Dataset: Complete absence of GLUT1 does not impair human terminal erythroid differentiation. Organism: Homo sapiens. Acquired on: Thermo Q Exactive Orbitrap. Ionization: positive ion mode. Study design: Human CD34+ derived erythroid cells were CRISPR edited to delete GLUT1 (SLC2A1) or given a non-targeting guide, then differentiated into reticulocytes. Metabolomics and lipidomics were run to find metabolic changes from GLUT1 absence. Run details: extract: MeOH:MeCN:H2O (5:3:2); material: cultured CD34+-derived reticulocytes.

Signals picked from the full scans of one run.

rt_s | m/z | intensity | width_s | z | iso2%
281 | 187.9238 | 8.4e3 | 5 | - | -
282 | 662.0071 | 9.6e3 | 16 | - | -
283 | 115.9644 | 1.2e5 | 2 | - | -
283 | 101.0238 | 8.3e3 | 9 | - | -
283 | 151.0417 | 7.9e3 | 3 | - | -
283 | 128.1070 | 8.7e3 | 5 | - | -
285 | 115.9644 | 1.4e5 | 5 | - | -
285 | 103.0394 | 9.3e3 | 6 | - | -
285 | 703.2127 | 9.2e3 | 8 | - | -
285 | 444.0312 | 9.0e3 | 5 | - | -
285 | 129.0203 | 9.7e3 | 7 | - | -
285 | 179.1068 | 8.5e3 | 11 | - | -
285 | 165.0910 | 7.7e3 | 5 | - | -
286 | 184.9693 | 9.7e3 | 5 | - | -
286 | 73.0293 | 8.6e3 | 11 | - | -
286 | 187.1341 | 7.1e3 | 4 | - | -
286 | 84.0896 | 7.1e3 | 3 | - | -
287 | 195.9120 | 9.6e3 | 5 | - | -
289 | 90.0090 | 2.3e4 | 10 | - | -
289 | 119.0857 | 8.6e3 | 9 | - | -
289 | 743.1937 | 8.2e3 | 5 | - | -
289 | 207.0321 | 7.7e3 | 3 | - | -
289 | 114.9612 | 7.3e3 | 5 | - | -
290 | 136.9312 | 7.3e3 | 3 | - | -
292 | 139.0502 | 9.2e3 | 13 | - | -
292 | 101.0122 | 9.1e3 | 3 | - | -
292 | 84.0896 | 7.6e3 | 5 | - | -
292 | 115.9644 | 1.3e5 | 5 | - | -
292 | 112.0509 | 9.9e3 | 7 | - | -
292 | 156.9907 | 8.0e3 | 6 | - | -
293 | 153.9484 | 9.5e3 | 8 | - | -
293 | 237.1120 | 7.8e3 | 5 | - | -
293 | 181.1222 | 7.6e3 | 4 | - | -
293 | 100.0874 | 7.8e3 | 11 | - | -
294 | 115.9644 | 1.2e5 | 4 | - | -
294 | 82.0659 | 7.7e3 | 6 | - | -
295 | 213.1848 | 9.3e3 | 7 | - | -
295 | 140.9855 | 7.8e3 | 6 | - | -
296 | 226.9545 | 8.3e3 | 4 | - | -
296 | 106.0503 | 8.3e3 | 7 | - | -
296 | 91.0549 | 8.0e3 | 6 | - | -
296 | 211.1328 | 7.7e3 | 4 | - | -
296 | 743.1937 | 1.1e4 | 5 | - | -
296 | 124.9565 | 9.7e3 | 3 | - | -
296 | 81.0455 | 7.8e3 | 3 | - | -
297 | 141.1271 | 1.2e4 | 3 | - | -
297 | 134.0448 | 8.2e3 | 4 | - | -
